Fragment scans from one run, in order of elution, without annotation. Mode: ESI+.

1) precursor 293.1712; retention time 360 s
123.1106 <6.1>; 136.0842 <8.3>; 137.0569 <4.9>; 137.0917 <6.5>; 150.0964 <8.5>; 162.1050 <7.2>; 179.0647 <4.9>; 247.1856 <5.1>; 248.2099 <100.0>; 249.2184 <18.6>; 287.1534 <4.9>

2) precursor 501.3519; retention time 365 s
104.1059 <15.9>; 135.1130 <4.0>; 146.9821 <9.6>; 184.0717 <3.6>; 203.1413 <3.0>; 208.0650 <3.2>; 215.1773 <4.2>; 339.2755 <4.2>; 401.2353 <3.2>; 443.2247 <4.6>; 445.2684 <100.0>; 446.2764 <11.9>; 464.2726 <5.2>; 484.3745 <7.3>; 485.3767 <3.2>; 501.3561 <68.9>

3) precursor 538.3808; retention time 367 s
104.1048 <70.8>; 124.9934 <10.8>; 148.0023 <13.4>; 181.0230 <4.6>; 184.0722 <100.0>; 484.2476 <4.1>

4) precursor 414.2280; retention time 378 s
119.0851 <5.3>; 130.0488 <100.0>; 131.0502 <8.5>; 139.0188 <8.1>; 147.1162 <3.1>; 152.0480 <3.4>; 159.1112 <5.1>; 187.0873 <3.2>; 239.1428 <12.7>; 240.1531 <6.4>; 337.2019 <4.7>; 380.2810 <3.0>; 412.2856 <14.9>

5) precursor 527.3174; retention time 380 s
104.1093 <12.1>; 163.0002 <4.7>; 184.0655 <12.9>; 199.0203 <11.3>; 217.0221 <3.7>; 351.2856 <100.0>; 352.2893 <19.8>; 353.2900 <3.9>; 393.2922 <3.5>; 471.2812 <14.4>; 527.3148 <4.1>

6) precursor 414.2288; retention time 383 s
121.0634 <4.1>; 129.9968 <4.0>; 130.0471 <100.0>; 131.0449 <6.4>; 139.0195 <6.8>; 143.0816 <6.0>; 177.0048 <4.3>; 195.1194 <4.6>; 216.9819 <6.5>; 237.1298 <4.6>; 239.1467 <29.2>; 240.1464 <5.5>; 247.0851 <4.2>; 263.1427 <4.4>; 302.1516 <6.4>; 354.2329 <4.7>; 411.3315 <7.9>; 412.2890 <16.1>

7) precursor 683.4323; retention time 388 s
184.0722 <0.8>; 187.1448 <0.7>; 203.0642 <0.8>; 222.1470 <0.8>; 257.1438 <0.8>; 289.1607 <0.7>; 315.1453 <0.7>; 319.2165 <1.2>; 325.1379 <0.7>; 341.2057 <0.8>; 384.3283 <0.7>; 408.2113 <2.1>; 429.2989 <1.0>; 499.0325 <0.7>; 499.2968 <0.8>; 519.3727 <0.7>; 622.0303 <0.8>; 683.4337 <100.0>

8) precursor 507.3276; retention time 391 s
104.1050 <9.0>; 125.0001 <4.0>; 127.0309 <1.4>; 155.0668 <1.8>; 171.0581 <1.3>; 172.0638 <1.0>; 184.0708 <13.4>; 185.0764 <0.8>; 188.0675 <0.7>; 200.0998 <0.8>; 232.0899 <0.8>; 243.1234 <1.1>; 259.1141 <1.7>; 260.1196 <0.7>; 287.1457 <0.8>; 381.1913 <2.4>; 421.2107 <1.8>; 507.3275 <100.0>

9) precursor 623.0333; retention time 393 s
289.9412 <8.6>; 290.9278 <6.8>; 331.9525 <9.8>; 351.9620 <12.0>; 353.9595 <6.2>; 393.9718 <18.6>; 395.9684 <9.5>; 413.9814 <15.6>; 415.9726 <15.1>; 455.9875 <20.5>; 457.9893 <8.5>; 475.9926 <18.9>; 477.9920 <37.6>; 478.9838 <8.4>; 540.0058 <89.8>; 541.0085 <13.1>; 558.0164 <29.3>; 623.0330 <100.0>

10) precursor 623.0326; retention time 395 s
239.0138 <7.5>; 289.9456 <5.8>; 331.9612 <9.8>; 351.9617 <8.7>; 393.9706 <23.6>; 395.9656 <6.4>; 413.9803 <15.3>; 415.9689 <12.0>; 455.9802 <12.2>; 457.9796 <8.7>; 475.9926 <19.0>; 477.9885 <35.1>; 478.9837 <6.0>; 539.9149 <9.8>; 540.0043 <81.2>; 541.0110 <10.7>; 558.0128 <35.3>; 623.0341 <100.0>

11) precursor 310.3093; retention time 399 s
117.0562 <5.2>; 119.0848 <4.5>; 175.1021 <4.8>; 216.9760 <6.7>; 265.2248 <4.8>; 310.3069 <100.0>

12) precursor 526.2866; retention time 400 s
124.9382 <9.3>; 124.9961 <10.3>; 126.9309 <5.5>; 142.9368 <8.4>; 150.0090 <4.9>; 154.0022 <4.8>; 181.0986 <6.3>; 184.0755 <13.8>; 198.9754 <100.0>; 210.0491 <6.2>; 216.9869 <41.7>; 273.2402 <4.9>; 297.2622 <4.9>; 361.2199 <5.8>; 423.2208 <7.4>; 452.1795 <4.8>; 509.2505 <4.8>; 510.3626 <8.9>

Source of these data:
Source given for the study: animalia
Acquired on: maXis
Preparation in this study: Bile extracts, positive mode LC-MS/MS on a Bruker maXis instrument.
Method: positive mode LC-MS/MS, maXis
Material: bile
Data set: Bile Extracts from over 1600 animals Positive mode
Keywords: Bile Acids, Animals, Bile Salts
